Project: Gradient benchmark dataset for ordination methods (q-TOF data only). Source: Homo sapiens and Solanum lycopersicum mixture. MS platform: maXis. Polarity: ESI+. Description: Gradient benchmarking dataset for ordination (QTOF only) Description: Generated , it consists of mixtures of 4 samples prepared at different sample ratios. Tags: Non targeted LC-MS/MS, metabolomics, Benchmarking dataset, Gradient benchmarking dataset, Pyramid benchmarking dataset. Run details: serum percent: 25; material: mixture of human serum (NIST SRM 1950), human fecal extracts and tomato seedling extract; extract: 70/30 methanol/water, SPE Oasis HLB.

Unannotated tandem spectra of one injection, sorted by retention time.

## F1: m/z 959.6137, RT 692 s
strong (>30%): 681.3469
medium (5-30%): 682.3489 798.5191 127.0413 899.4700 797.5248 219.1775 519.2959 683.3508 335.2596

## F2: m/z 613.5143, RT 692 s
strong (>30%): 335.2575 149.1322 595.4734 261.2226 135.1189 159.1165 173.1314 259.2054 121.0998 95.0827

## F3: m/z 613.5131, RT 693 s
strong (>30%): 335.2586 135.1171 161.1322 173.1328 261.2216 147.1163 149.1324 133.1010 337.2731 259.2048

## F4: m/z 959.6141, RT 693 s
strong (>30%): 681.3472 682.3479
medium (5-30%): 797.5121 683.3479 519.2946 336.2666 335.2552 347.0956 262.2226 798.5266

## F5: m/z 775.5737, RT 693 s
strong (>30%): 335.2566
medium (5-30%): 261.2203 336.2629 613.4838 259.2068 173.1336 135.1169 121.0995 337.2720 149.1318

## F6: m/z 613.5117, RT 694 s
strong (>30%): 335.2581 261.2217 259.2055 595.4704 147.1163 135.1160 159.1162 337.2724 173.1322 149.1317

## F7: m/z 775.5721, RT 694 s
strong (>30%): 335.2575
medium (5-30%): 336.2619 261.2219 613.4837 147.1163 121.1004 259.2056 337.2698 145.1006 149.1322

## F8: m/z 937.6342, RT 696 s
strong (>30%): 335.2577
medium (5-30%): 336.2637 261.2203 613.4762 369.2408 337.2670 109.0998 241.1961 301.2144 757.5377

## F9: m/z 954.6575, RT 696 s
strong (>30%): 335.2564 336.2605
medium (5-30%): 261.2234 613.4850 681.3461 595.4700 333.2426 259.2007 614.4925 596.4781

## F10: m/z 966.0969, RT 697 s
strong (>30%): 335.2588 962.5724 335.1497
medium (5-30%): 497.3109 831.4451 659.3768 963.5723 261.2239 336.2597 832.4558

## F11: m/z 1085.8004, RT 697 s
strong (>30%): 959.5416 498.0132 349.1668

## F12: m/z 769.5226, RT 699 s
strong (>30%): 767.4680
medium (5-30%): 109.0993 309.2426 599.4183 492.2713 600.4117 310.2394 217.1928 135.0822 151.1472

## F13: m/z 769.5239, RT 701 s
strong (>30%): 767.4681
medium (5-30%): 489.2480 342.2760 491.2563 519.2985 184.0671 520.2982 490.2551 313.2685 437.2154

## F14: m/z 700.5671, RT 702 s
strong (>30%): 248.2365 262.2533 184.0743
medium (5-30%): 266.2482 502.4588 249.2364 236.2322 263.2553 503.4509 520.4727

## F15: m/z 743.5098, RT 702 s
strong (>30%): 491.2599 493.2736 307.2275 333.2344
medium (5-30%): 184.0741 121.1054 309.2458 213.1594 305.2112 147.1250

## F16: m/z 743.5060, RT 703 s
strong (>30%): 491.2647 493.2764
medium (5-30%): 307.2282 135.1158 492.2666 494.2865 215.1789 333.2468 233.1907 195.0003

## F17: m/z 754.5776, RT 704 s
strong (>30%): 344.2950 629.4310 342.2764 627.4492 260.2110 121.1042 313.2685 184.0663 338.2845 343.2877

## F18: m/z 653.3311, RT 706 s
strong (>30%): 579.2574 580.2587
medium (5-30%): 535.2750 541.3885 480.2447 465.2266 536.2731 594.2888 593.2752 503.2373

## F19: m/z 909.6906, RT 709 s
strong (>30%): 305.9842 806.4998

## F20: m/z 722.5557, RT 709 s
strong (>30%): 148.9935 583.3940 313.2716 307.2314 315.2356 335.2531 121.0987 613.4656

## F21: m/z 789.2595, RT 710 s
strong (>30%): 621.3058 622.3071
medium (5-30%): 184.0730 623.3221 561.2839

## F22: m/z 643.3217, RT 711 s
strong (>30%): 157.1056 319.2442 518.4064 333.2160 387.1443

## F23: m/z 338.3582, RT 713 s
strong (>30%): 107.0858 135.1159 109.1007 95.0839 149.1320 114.0904 111.0804 121.1004 100.0744 296.3317

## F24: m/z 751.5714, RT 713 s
strong (>30%): 313.2746 259.2071
medium (5-30%): 333.2450 241.1928 314.2790 625.4446 161.1304 342.2823 121.0986 589.4772

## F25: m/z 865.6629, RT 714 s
strong (>30%): 863.1688 862.1468 413.2639 89.0463 170.0934

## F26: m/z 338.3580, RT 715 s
strong (>30%): 135.1158 95.0844 121.1000 107.0845 114.0908 97.1003 93.0684 111.0797 149.1326 97.0649

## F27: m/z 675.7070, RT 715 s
strong (>30%): 338.3423
medium (5-30%): 321.3151 184.0733 339.3459 303.3046 212.1996 322.3201 114.0915 304.3073 109.1003

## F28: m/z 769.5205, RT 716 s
strong (>30%): 491.2627 519.2938 492.2665
medium (5-30%): 520.2913 307.2249 335.2629 493.2767 491.1988 97.0293
weak (<5%): 203.0545

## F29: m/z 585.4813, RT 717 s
strong (>30%): 335.2573 307.2259 493.4052 147.1154 567.4472 215.1798 145.1011 131.0845 109.1010 173.1315

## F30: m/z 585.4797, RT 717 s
strong (>30%): 135.1152 335.2574 567.4410 307.2283 173.1317 121.0997 147.1162 159.1161 133.1015 187.1493

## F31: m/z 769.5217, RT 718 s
strong (>30%): 491.2615 519.2933
medium (5-30%): 492.2664 520.2974 307.2281 469.2789
weak (<5%): 493.2717 335.2588

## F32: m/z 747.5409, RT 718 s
strong (>30%): 307.2272 335.2582
medium (5-30%): 585.4508 261.2213 308.2290 135.1151 147.1170 215.1792 233.1922 336.2616

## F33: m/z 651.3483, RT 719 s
strong (>30%): 559.2697 619.2905 560.2729
medium (5-30%): 587.2656 620.2943 577.2800 561.2748 549.2852 588.2702 591.2963

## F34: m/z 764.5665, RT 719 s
strong (>30%): 307.2283 335.2586
medium (5-30%): 308.2310 135.1147 215.1783 336.2648 491.2633 233.1879 567.4402 261.2199

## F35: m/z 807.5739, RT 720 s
strong (>30%): 307.2274 335.2582
medium (5-30%): 233.1904 135.1168 336.2617 567.4445 215.1813 308.2326 585.4557 243.2103

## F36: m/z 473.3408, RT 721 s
strong (>30%): 361.1940 305.1300 249.0689
medium (5-30%): 417.2565 362.2014 306.1326 173.0311 250.0665
weak (<5%): 361.1237 363.1881

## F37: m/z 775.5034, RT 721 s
strong (>30%): 772.4988 307.2253 771.4901
medium (5-30%): 335.2570 773.5056 469.2904 493.2693 335.1531 382.1643 497.3105

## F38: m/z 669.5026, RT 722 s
strong (>30%): 622.0356 333.2017 542.3893 667.4543 335.2308 667.3870 148.9717 541.3910 389.2317 542.2208

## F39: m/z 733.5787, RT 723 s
strong (>30%): 184.0695 304.2628 414.3055 161.1336 623.4276 249.1842 149.0956 231.1781 313.2731 187.1528

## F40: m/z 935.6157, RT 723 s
strong (>30%): 769.4783 770.4962
medium (5-30%): 657.3499 771.4949 491.2597 681.3311 313.2827 769.3454
weak (<5%): 311.2541 682.3539

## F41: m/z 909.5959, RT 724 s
strong (>30%): 653.3120 769.4842 659.3588 654.3115
medium (5-30%): 770.4864 747.5057 771.4991 748.4977 491.2659 660.3939

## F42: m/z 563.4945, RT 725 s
strong (>30%): 313.2739 215.1798 307.2253 233.1924
medium (5-30%): 314.2782 135.1164 234.1922 133.1013 159.1166 149.1325

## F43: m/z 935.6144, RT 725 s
strong (>30%): 769.4839 681.3471
medium (5-30%): 770.4867 657.3455 658.3556 311.2597 682.3501 771.4841 365.1124 312.2588

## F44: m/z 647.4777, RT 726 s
strong (>30%): 335.1832 391.2090
medium (5-30%): 336.1886 519.4055 95.0844 184.8918 313.2708 645.3023 171.1124 282.1843

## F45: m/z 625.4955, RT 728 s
strong (>30%): 622.0289 623.0316
medium (5-30%): 540.0070 477.9907 558.0162
weak (<5%): 541.0068

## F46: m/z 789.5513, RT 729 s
strong (>30%): 184.0730
medium (5-30%): 533.2659 315.1987 498.3159 486.2888 185.0751 497.3049 787.4687 487.2672 534.2670

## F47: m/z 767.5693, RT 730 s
strong (>30%): 313.2746 275.2013 587.4656 491.2588 219.1752 349.2379
medium (5-30%): 464.2820 653.4775 179.1438 133.0992

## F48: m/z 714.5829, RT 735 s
strong (>30%): 262.2533
medium (5-30%): 263.2549 250.2542 280.2643 516.4767 534.4859 233.2248 517.4822 518.4926
weak (<5%): 245.2265

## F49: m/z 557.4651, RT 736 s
strong (>30%): 172.1014 111.0772 193.1190 284.8127

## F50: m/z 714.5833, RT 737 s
strong (>30%): 262.2533
medium (5-30%): 263.2565 516.4778 280.2641 250.2530 534.4877 233.2277
weak (<5%): 245.2257 272.2591 504.4775

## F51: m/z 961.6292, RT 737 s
strong (>30%): 681.3422 683.3597 736.5399 684.3644
medium (5-30%): 737.5281 682.3560 799.5477 735.5162 734.5192 335.2639

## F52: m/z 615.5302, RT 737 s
strong (>30%): 337.2745 335.2562 597.4887 261.2200 95.0851 121.1009 173.1344 199.1486 175.1457 109.1007

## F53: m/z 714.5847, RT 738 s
strong (>30%): 262.2530
medium (5-30%): 263.2565 516.4768 280.2640 250.2529 534.4869 272.2587 517.4821
weak (<5%): 518.4908 233.2270

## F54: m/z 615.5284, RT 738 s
strong (>30%): 337.2724 335.2592 261.2227 597.4868 149.1307 161.1327 135.1152 259.2053 107.0858 109.1009

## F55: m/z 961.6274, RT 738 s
strong (>30%): 683.3591 681.3453 682.3511
medium (5-30%): 684.3600 799.5294 800.5449 347.1011 736.5411 685.3813 337.2711

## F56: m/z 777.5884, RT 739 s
strong (>30%): 337.2749 335.2574 261.2211 615.4971
medium (5-30%): 147.1157 616.5056 336.2601 107.0832 338.2733 653.4776

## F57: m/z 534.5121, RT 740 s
strong (>30%): 262.2537
medium (5-30%): 263.2566 280.2660 250.2507 107.0838 147.1178 282.2820 109.0995
weak (<5%): 119.0840

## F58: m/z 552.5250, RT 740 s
strong (>30%): 262.2515
medium (5-30%): 133.0997 145.0983 119.0876 280.2634 185.1322 171.1173 173.1345 209.1398 263.2552

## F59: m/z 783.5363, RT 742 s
strong (>30%): 184.0707
medium (5-30%): 505.2771 519.2896 668.4398 654.4797 184.0336 520.3120 507.2743 124.9986 506.2713

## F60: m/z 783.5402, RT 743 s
strong (>30%): 184.0742 505.2746 519.2917
medium (5-30%): 506.2797 520.2935 321.2475 335.2617 247.2083 505.2111 654.4617
